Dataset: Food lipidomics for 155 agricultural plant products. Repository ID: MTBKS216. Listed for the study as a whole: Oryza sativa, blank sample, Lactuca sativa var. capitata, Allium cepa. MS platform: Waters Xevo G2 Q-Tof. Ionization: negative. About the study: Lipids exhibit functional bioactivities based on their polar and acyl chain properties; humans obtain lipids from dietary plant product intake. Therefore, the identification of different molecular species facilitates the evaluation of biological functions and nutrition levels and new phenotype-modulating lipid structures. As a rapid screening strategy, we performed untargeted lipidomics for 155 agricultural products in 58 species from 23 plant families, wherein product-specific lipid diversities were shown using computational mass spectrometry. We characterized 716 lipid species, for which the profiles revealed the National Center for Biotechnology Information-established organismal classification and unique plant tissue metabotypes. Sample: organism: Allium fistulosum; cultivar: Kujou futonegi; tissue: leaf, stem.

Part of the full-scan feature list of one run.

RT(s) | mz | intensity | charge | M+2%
406 | 673.492 | 6.5e2 | - | -
406 | 868.674 | 4.5e2 | - | -
406 | 219.953 | 4.0e2 | - | -
406 | 728.632 | 3.3e2 | - | -
406 | 261.894 | 2.5e2 | - | -
406 | 693.450 | 8.0e2 | - | -
406 | 870.566 | 6.8e2 | - | -
406 | 721.469 | 5.2e2 | 2 | -
406 | 587.503 | 4.0e2 | - | -
406 | 174.957 | 3.3e2 | - | -
406 | 101.934 | 3.1e2 | - | -
406 | 1218.843 | 2.8e2 | - | -
406 | 748.615 | 4.4e2 | - | -
406 | 903.679 | 3.6e2 | - | -
406 | 194.905 | 3.3e2 | - | -
406 | 864.673 | 2.7e2 | - | -
407 | 256.875 | 5.9e2 | - | -
407 | 1227.876 | 4.8e2 | - | -
407 | 505.499 | 4.4e2 | - | -
407 | 1229.878 | 3.2e2 | - | -
407 | 1467.932 | 2.2e2 | - | -
407 | 698.490 | 2.2e2 | - | -
407 | 697.476 | 8.1e2 | - | -
407 | 927.509 | 6.6e2 | 1 | 70
407 | 809.501 | 6.3e2 | 1 | -
407 | 774.675 | 2.4e2 | - | -
407 | 142.882 | 5.2e2 | - | -
407 | 603.523 | 4.7e2 | - | -
407 | 863.657 | 4.4e2 | - | -
407 | 914.706 | 4.3e2 | - | -
407 | 673.479 | 3.1e2 | - | -
407 | 159.976 | 3.1e2 | - | -
407 | 820.521 | 2.7e2 | - | -
407 | 800.534 | 2.6e2 | - | -
407 | 112.999 | 2.1e2 | - | -
407 | 722.473 | 7.2e2 | 2 | -
407 | 691.442 | 6.2e2 | - | -
407 | 819.532 | 5.4e2 | - | -
407 | 904.686 | 3.3e2 | - | -
408 | 672.461 | 5.1e2 | - | -
408 | 255.822 | 4.2e2 | - | -
408 | 744.668 | 3.2e2 | - | -
408 | 1035.784 | 2.7e2 | - | -
408 | 692.433 | 2.4e2 | - | -
408 | 976.553 | 3.1e2 | - | -
408 | 259.816 | 2.8e2 | - | -
408 | 1217.851 | 2.6e2 | - | -
408 | 754.703 | 2.2e2 | - | -
408 | 1009.558 | 2.1e2 | - | -
408 | 940.535 | 8.1e2 | - | -
408 | 723.485 | 4.0e2 | - | -
408 | 842.606 | 2.8e2 | - | -
408 | 612.543 | 2.1e2 | - | -
409 | 642.321 | 5.0e2 | - | -
409 | 694.459 | 2.9e2 | - | -
409 | 721.937 | 2.3e2 | - | -
409 | 123.054 | 4.3e2 | - | -
409 | 913.699 | 3.9e2 | - | -
409 | 177.905 | 2.8e2 | - | -
409 | 134.896 | 2.6e2 | - | -
409 | 139.009 | 2.4e2 | - | -
409 | 587.509 | 2.3e2 | - | -
409 | 515.459 | 8.3e2 | - | -
409 | 891.682 | 4.2e2 | - | -
409 | 871.643 | 4.0e2 | - | -
409 | 722.978 | 7.0e2 | - | -
409 | 825.699 | 6.4e2 | - | -
409 | 1444.922 | 5.7e2 | - | -
409 | 856.685 | 4.0e2 | - | -
409 | 137.009 | 3.7e2 | - | -
409 | 1051.761 | 3.6e2 | - | -
410 | 160.843 | 4.6e2 | - | -
410 | 127.048 | 3.2e2 | - | -
410 | 199.805 | 7.0e2 | - | -
410 | 640.329 | 6.8e2 | - | -
410 | 195.813 | 6.4e2 | - | -
410 | 259.820 | 2.5e2 | - | -
410 | 560.438 | 5.9e2 | - | -
410 | 257.821 | 3.3e2 | - | -
410 | 871.630 | 3.1e2 | - | -
410 | 136.052 | 2.8e2 | - | -
410 | 670.465 | 4.8e2 | - | -
410 | 200.867 | 2.2e2 | - | -
411 | 320.720 | 4.7e2 | - | -
411 | 673.475 | 3.6e2 | - | -
411 | 560.446 | 8.0e2 | - | -
411 | 1061.792 | 5.5e2 | - | -
411 | 1467.930 | 3.6e2 | 1 | -
411 | 153.871 | 2.2e2 | - | -
412 | 870.627 | 4.4e2 | - | -
412 | 721.460 | 4.0e2 | - | -
412 | 142.882 | 3.1e2 | - | -
412 | 939.540 | 3.0e2 | 1 | -
412 | 627.414 | 2.4e2 | - | -
412 | 195.811 | 8.0e2 | - | -
412 | 1062.800 | 3.7e2 | - | -
412 | 322.723 | 2.5e2 | - | -
412 | 1448.971 | 2.5e2 | - | -
412 | 697.473 | 4.5e2 | 1 | -
412 | 199.805 | 4.4e2 | - | -
